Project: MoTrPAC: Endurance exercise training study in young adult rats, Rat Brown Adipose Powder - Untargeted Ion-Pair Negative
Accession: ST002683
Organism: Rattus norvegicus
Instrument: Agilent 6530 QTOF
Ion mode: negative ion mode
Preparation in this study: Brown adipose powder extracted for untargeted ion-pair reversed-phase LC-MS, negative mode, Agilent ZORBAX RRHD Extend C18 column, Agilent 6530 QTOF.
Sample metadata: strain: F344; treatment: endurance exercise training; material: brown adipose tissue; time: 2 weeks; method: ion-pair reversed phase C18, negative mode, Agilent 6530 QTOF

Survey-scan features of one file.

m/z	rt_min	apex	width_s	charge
701.032	13.73	6.9e3	40	-
595.015	13.73	4.0e3	12	-
589.016	13.73	3.4e3	13	-
575.011	13.73	2.9e3	5	-
802.050	13.73	2.8e3	33	-
814.056	13.73	2.6e3	14	-
614.019	13.73	2.6e3	12	-
824.055	13.73	2.5e3	54	-
875.063	13.73	2.1e3	7	-
780.052	13.75	3.6e3	35	-
579.015	13.75	3.3e3	19	-
758.048	13.75	3.1e3	45	-
670.032	13.75	3.0e3	15	-
820.059	13.75	2.5e3	34	-
668.030	13.75	2.4e3	14	-
844.062	13.75	2.4e3	25	-
830.067	13.75	2.3e3	15	-
832.060	13.75	2.3e3	39	-
868.064	13.77	5.4e3	52	-
691.028	13.77	4.2e3	15	-
734.046	13.77	3.4e3	48	-
708.044	13.77	3.3e3	12	-
581.011	13.77	3.2e3	10	-
798.062	13.77	2.6e3	7	-
838.542	13.78	8.9e3	6	1
231.943	13.78	8.1e3	56	-
796.495	13.78	5.2e3	5	1
525.343	13.78	5.0e3	5	-
782.480	13.78	4.6e3	5	1
515.314	13.78	4.6e3	5	-
621.362	13.78	3.9e3	4	-
641.019	13.78	3.6e3	18	-
62.988	13.78	2.8e3	23	-
794.054	13.78	2.8e3	32	-
821.060	13.78	2.6e3	10	-
662.030	13.78	2.4e3	10	-
492.999	13.78	2.1e3	10	-
918.226	13.78	2.1e3	8	-
141.017	13.80	4.9e3	7	-
712.412	13.80	3.6e3	7	-
836.057	13.80	3.1e3	24	-
826.042	13.80	3.0e3	50	-
654.025	13.80	2.4e3	6	-
323.187	13.82	3.9e3	4	-
627.019	13.82	3.5e3	17	-
569.010	13.82	3.3e3	11	-
790.043	13.82	2.8e3	11	-
794.042	13.82	2.7e3	7	-
762.043	13.82	2.6e3	11	-
802.059	13.82	2.5e3	10	-
575.019	13.82	2.4e3	5	-
839.049	13.82	2.1e3	4	-
964.268	13.83	5.1e3	6	1
633.015	13.83	3.7e3	11	-
799.047	13.83	2.7e3	10	-
694.033	13.83	2.6e3	16	-
558.327	13.83	2.5e3	4	-
506.999	13.83	2.3e3	8	-
523.003	13.83	2.2e3	12	-
988.267	13.85	4.6e3	7	1
571.008	13.85	3.0e3	11	-
653.018	13.85	2.6e3	6	-
724.033	13.85	2.4e3	12	-
738.044	13.85	2.2e3	6	-
986.250	13.85	2.1e3	4	-
496.304	13.87	6.9e3	6	1
594.989	13.87	3.3e3	7	-
736.043	13.87	2.5e3	17	-
688.031	13.87	2.2e3	5	-
843.048	13.87	2.2e3	9	-
280.159	13.88	3.7e3	76	-
514.361	13.88	3.5e3	4	-
597.011	13.88	2.7e3	12	-
407.280	13.90	8.3e3	5	1
426.261	13.92	4.0e3	6	-
499.286	13.93	4.4e3	5	-
776.037	13.93	2.3e3	9	-
589.007	13.93	2.3e3	6	-
484.276	13.98	3.5e3	16	-
1125.047	13.98	2.3e3	7	-
391.289	13.98	2.3e3	29	-
1081.718	14.00	8.9e3	14	-
1038.020	14.00	4.3e3	51	-
498.293	14.00	2.7e3	16	-
1159.064	14.00	2.6e3	9	1
1193.064	14.00	2.6e3	7	-
1111.054	14.00	2.4e3	17	-
1165.054	14.00	2.4e3	13	-
1179.059	14.00	2.4e3	11	-
1143.060	14.00	2.3e3	7	-
1101.051	14.00	2.2e3	12	-
1166.695	14.02	7.8e3	14	-
953.044	14.02	4.6e3	64	-
472.258	14.02	3.2e3	24	-
1139.058	14.02	2.1e3	16	-
1093.052	14.05	2.7e3	15	-
1121.020	14.07	2.4e3	5	-
983.966	14.08	4.8e3	5	-
280.149	14.08	3.4e3	5	-
1179.021	14.08	2.6e3	5	-
1153.002	14.10	3.5e3	33	-
1141.010	14.10	2.9e3	6	-
1099.011	14.10	2.6e3	5	-
391.276	14.10	2.3e3	13	-
1186.031	14.10	2.1e3	6	-
512.274	14.12	4.3e3	7	-
115.916	14.12	3.2e3	11	-
1067.008	14.12	2.6e3	11	-
980.984	14.13	4.0e3	36	-
467.265	14.13	3.5e3	15	-
1136.998	14.13	3.5e3	29	-
1159.003	14.13	3.1e3	34	-
1084.993	14.13	3.1e3	6	-
1194.015	14.13	2.4e3	11	-
415.334	14.15	3.4e3	11	-
100.930	14.15	2.9e3	40	-
225.916	14.15	2.2e3	24	-
1166.641	14.17	8.6e3	19	-
983.951	14.17	4.9e3	5	-
1092.994	14.17	3.5e3	21	-
1173.012	14.17	3.1e3	12	-
1070.998	14.17	3.1e3	8	-
1026.998	14.17	3.1e3	17	-
494.271	14.17	2.7e3	4	-
1008.993	14.17	2.6e3	31	-
295.124	14.17	2.4e3	11	-
946.983	14.17	2.4e3	10	-
1045.004	14.17	2.4e3	10	-
854.008	14.17	2.1e3	6	-
868.023	14.18	4.7e3	20	-
1016.252	14.18	4.6e3	7	1
1090.990	14.18	3.3e3	15	-
1164.992	14.18	3.3e3	9	-
1068.993	14.18	2.9e3	29	-
402.281	14.18	2.6e3	36	-
986.002	14.18	2.4e3	9	-
1132.998	14.20	3.4e3	31	-
1131.002	14.20	3.4e3	26	-
1167.018	14.20	3.3e3	11	-
1148.999	14.20	3.2e3	30	-
1135.000	14.20	3.2e3	27	-
1072.996	14.20	3.1e3	28	1
1091.005	14.20	3.1e3	31	-
1196.025	14.20	2.5e3	10	-
132.919	14.22	4.8e3	44	-
283.123	14.22	4.2e3	9	-
1098.997	14.22	3.7e3	24	-
1124.996	14.22	3.4e3	35	-
1140.994	14.22	3.3e3	19	-
1126.995	14.22	3.1e3	27	1
1114.998	14.22	3.1e3	25	-
1052.993	14.22	3.1e3	31	-
1012.989	14.22	3.0e3	29	-
1177.003	14.22	2.9e3	31	-
1094.996	14.22	2.7e3	33	-
896.955	14.22	2.4e3	17	-
1014.990	14.22	2.4e3	26	-
996.998	14.22	2.3e3	12	-
564.270	14.23	6.7e3	5	-
1163.006	14.23	3.4e3	35	-
1157.003	14.23	3.3e3	32	-
1080.987	14.23	3.2e3	19	-
1185.000	14.23	3.2e3	31	-
1145.000	14.23	3.1e3	29	1
553.280	14.23	3.1e3	4	-
1096.997	14.23	3.1e3	26	-
1109.011	14.23	3.1e3	18	-
1064.013	14.23	2.9e3	12	-
1137.015	14.23	2.9e3	14	-
1036.992	14.23	2.9e3	31	-
1123.996	14.23	2.9e3	18	-
1040.998	14.23	2.7e3	35	-
1034.993	14.23	2.7e3	28	-
1030.993	14.23	2.7e3	28	-
1022.998	14.23	2.6e3	33	-
1004.993	14.23	2.6e3	28	-
1014.999	14.23	2.6e3	19	-
1028.995	14.23	2.5e3	13	-
1018.990	14.23	2.5e3	29	-
1060.000	14.23	2.5e3	11	-
988.987	14.23	2.4e3	31	-
1048.019	14.23	2.3e3	15	-
970.993	14.23	2.2e3	13	-
964.987	14.23	2.1e3	26	-
986.992	14.23	2.1e3	29	-
1122.968	14.25	5.3e3	18	-
1104.995	14.25	3.7e3	28	-
1151.002	14.25	3.6e3	30	-
1182.999	14.25	3.5e3	33	-
1118.994	14.25	3.4e3	28	-
1195.001	14.25	3.1e3	32	1
1111.001	14.25	3.1e3	33	-
1190.022	14.25	2.7e3	15	-
984.980	14.25	2.6e3	36	-
910.972	14.25	2.5e3	32	-
1016.993	14.25	2.4e3	30	-
494.265	14.27	4.2e3	6	-
1064.993	14.27	3.3e3	24	1
1094.009	14.27	3.2e3	33	-
1161.001	14.27	3.1e3	31	-
1032.002	14.27	3.1e3	35	1
1191.002	14.27	3.0e3	32	-
984.974	14.27	3.0e3	14	-
1084.006	14.27	2.9e3	31	-
1060.992	14.27	2.8e3	32	-
1020.996	14.27	2.6e3	30	-
996.984	14.27	2.6e3	17	-
998.991	14.27	2.4e3	35	-
990.992	14.27	2.4e3	26	-
1039.181	14.27	2.3e3	7	-
574.283	14.27	2.3e3	22	-
966.992	14.27	2.2e3	23	-
992.254	14.28	6.0e3	6	1
1142.997	14.28	3.7e3	31	-
1193.006	14.28	3.3e3	33	-
1164.012	14.28	3.3e3	38	1
1102.992	14.28	3.3e3	18	1
1113.000	14.28	3.2e3	31	1
1156.007	14.28	3.1e3	38	-
1126.008	14.28	3.0e3	38	-
498.274	14.28	2.7e3	24	1
1048.998	14.28	2.6e3	27	-
951.999	14.28	2.6e3	38	-
977.996	14.28	2.6e3	17	1
1124.153	14.28	2.4e3	18	-
994.987	14.28	2.4e3	15	-
1000.989	14.28	2.3e3	22	-
143.986	14.28	2.1e3	44	-
316.907	14.30	8.4e3	24	-
434.268	14.30	7.6e3	5	-
231.934	14.30	6.1e3	34	-
484.255	14.30	5.7e3	24	-
1169.001	14.30	3.4e3	30	-
1132.012	14.30	3.3e3	25	-
1054.996	14.30	3.3e3	27	-
1196.997	14.30	3.3e3	12	-
1108.996	14.30	3.2e3	30	-
1046.992	14.30	3.0e3	29	-
1084.995	14.30	3.0e3	16	1
1178.011	14.30	2.9e3	32	-
1036.003	14.30	2.8e3	32	-
973.998	14.30	2.8e3	38	-
992.987	14.30	2.7e3	30	-
1005.997	14.30	2.6e3	27	-
967.996	14.30	2.3e3	35	-
970.989	14.30	2.2e3	25	-
947.993	14.30	2.1e3	33	-
952.995	14.32	4.9e3	20	1
1120.997	14.32	3.5e3	31	-
1136.009	14.32	3.3e3	34	-
1024.991	14.32	3.2e3	27	-
1168.013	14.32	3.2e3	38	-
1160.008	14.32	3.2e3	37	-
1042.003	14.32	3.1e3	36	-
1078.993	14.32	3.0e3	27	1
992.000	14.32	2.9e3	29	-
1158.010	14.32	2.9e3	41	-
1098.006	14.32	2.8e3	41	-
1018.009	14.32	2.7e3	23	-
1060.013	14.32	2.6e3	5	-
975.998	14.32	2.5e3	37	-
927.993	14.32	2.4e3	30	-
998.006	14.32	2.4e3	18	-
976.985	14.32	2.2e3	16	-
266.201	14.33	6.3e3	5	-
1179.003	14.33	4.0e3	23	1
1106.995	14.33	3.8e3	30	-
1056.004	14.33	3.5e3	30	-
1155.002	14.33	3.5e3	27	-
1150.012	14.33	3.4e3	30	-
1082.994	14.33	3.3e3	25	-
1138.994	14.33	3.2e3	18	-
1056.989	14.33	3.1e3	23	-
1034.002	14.33	3.0e3	34	-
1074.994	14.33	3.0e3	33	1
1050.007	14.33	2.9e3	29	-
1082.002	14.33	2.9e3	17	-
1026.987	14.33	2.9e3	16	-
131.940	14.33	2.8e3	12	-
1044.988	14.33	2.6e3	12	-
1001.999	14.33	2.6e3	39	1
1037.988	14.35	6.4e3	35	1
972.232	14.35	4.6e3	8	1
1186.997	14.35	3.3e3	18	-
1046.002	14.35	3.2e3	38	-
1092.008	14.35	3.2e3	37	-
1124.008	14.35	3.1e3	33	-
1190.012	14.35	3.1e3	30	-
1024.001	14.35	3.0e3	38	-
1130.012	14.35	3.0e3	41	-
1138.008	14.35	3.0e3	21	-
1011.998	14.35	3.0e3	35	-
1064.000	14.35	2.8e3	23	-
1050.995	14.35	2.7e3	28	-
970.000	14.35	2.6e3	32	-
1010.993	14.35	2.6e3	28	-
919.994	14.35	2.4e3	24	-
497.293	14.35	2.1e3	23	-
744.922	14.37	5.6e3	4	-
1030.004	14.37	3.3e3	38	-
1052.004	14.37	3.3e3	37	-
1122.007	14.37	3.2e3	37	-
1142.011	14.37	3.2e3	39	-
1166.009	14.37	3.2e3	38	-
1014.002	14.37	3.1e3	37	-
1088.007	14.37	3.1e3	34	-
1016.002	14.37	3.1e3	31	-
468.264	14.37	3.0e3	37	-
1182.012	14.37	2.8e3	31	-
1070.992	14.37	2.8e3	22	-
560.258	14.37	2.7e3	8	-
971.999	14.37	2.6e3	30	1
352.232	14.37	2.2e3	29	-
520.059	14.38	3.3e3	4	-
1112.002	14.38	3.3e3	7	-
1116.996	14.38	3.2e3	21	1
1074.008	14.38	3.1e3	38	-
1170.997	14.38	3.1e3	27	-
1040.002	14.38	3.0e3	40	-
1020.001	14.38	2.9e3	41	-
1174.013	14.38	2.9e3	43	-
1032.993	14.38	2.6e3	17	-
1146.994	14.38	2.6e3	19	-
933.997	14.38	2.1e3	41	-
350.111	14.40	9.0e3	4	-
435.085	14.40	4.1e3	4	-
307.145	14.40	3.9e3	6	-
605.032	14.40	3.8e3	5	-
774.982	14.40	3.8e3	6	-
1110.008	14.40	3.4e3	34	-
690.007	14.40	3.3e3	4	-
1058.003	14.40	3.3e3	37	-
1068.007	14.40	3.2e3	31	-
1072.006	14.40	3.2e3	41	-
1112.014	14.40	3.1e3	20	-
1090.004	14.40	3.1e3	36	-
1188.013	14.40	3.1e3	37	-
1010.000	14.40	3.1e3	32	-
1140.010	14.40	3.0e3	34	-
1176.013	14.40	3.0e3	36	-
1188.999	14.40	2.9e3	14	-
538.280	14.40	2.5e3	5	-
965.997	14.40	2.4e3	33	-
1062.982	14.40	2.3e3	15	-
485.263	14.40	2.1e3	11	-
309.142	14.42	6.1e3	13	-
572.288	14.42	6.0e3	26	1
440.142	14.42	5.6e3	6	1
1018.272	14.42	4.4e3	7	1
1134.007	14.42	3.4e3	38	-
567.296	14.42	3.3e3	5	-
1022.002	14.42	3.2e3	37	-
1148.011	14.42	3.2e3	37	-
1054.009	14.42	3.1e3	34	-
1102.007	14.42	3.1e3	19	1
1108.008	14.42	3.0e3	38	-
1116.009	14.42	2.9e3	38	-
397.124	14.42	2.9e3	4	-
990.000	14.42	2.6e3	35	-
955.996	14.42	2.5e3	36	1
1006.995	14.42	2.2e3	18	-
923.995	14.42	2.1e3	21	-
1146.885	14.43	5.1e3	12	-
1152.011	14.43	3.6e3	32	-
1162.008	14.43	3.4e3	33	-
1120.008	14.43	3.2e3	34	-
970.219	14.43	3.2e3	6	1
1198.013	14.43	3.2e3	37	-
1026.002	14.43	3.1e3	38	-
981.990	14.43	3.1e3	36	-
1100.007	14.43	2.9e3	41	-
1172.011	14.43	2.9e3	32	-
1027.998	14.43	2.8e3	27	-
977.973	14.43	2.8e3	8	-
993.999	14.43	2.6e3	39	-
1013.992	14.43	2.5e3	10	-
941.991	14.43	2.2e3	11	1
948.239	14.45	7.4e3	7	1
503.296	14.45	5.0e3	5	-
1170.012	14.45	3.3e3	33	-
1044.002	14.45	3.3e3	29	-
1186.011	14.45	3.3e3	31	-
1194.012	14.45	3.2e3	27	-
1184.011	14.45	3.0e3	27	-
957.999	14.45	2.9e3	33	-
1003.997	14.45	2.8e3	41	-
987.996	14.45	2.6e3	35	-
945.999	14.45	2.4e3	29	-
1058.999	14.45	2.1e3	15	-
503.362	14.47	9.0e3	5	-
976.941	14.47	8.6e3	12	-
787.221	14.47	8.2e3	7	1
872.194	14.47	8.1e3	7	1
617.272	14.47	7.4e3	7	1
957.168	14.47	6.6e3	7	1
1042.141	14.47	6.0e3	7	1
702.247	14.47	5.9e3	7	1
595.292	14.47	5.5e3	7	1
520.268	14.47	4.5e3	5	1
544.260	14.47	4.4e3	30	-
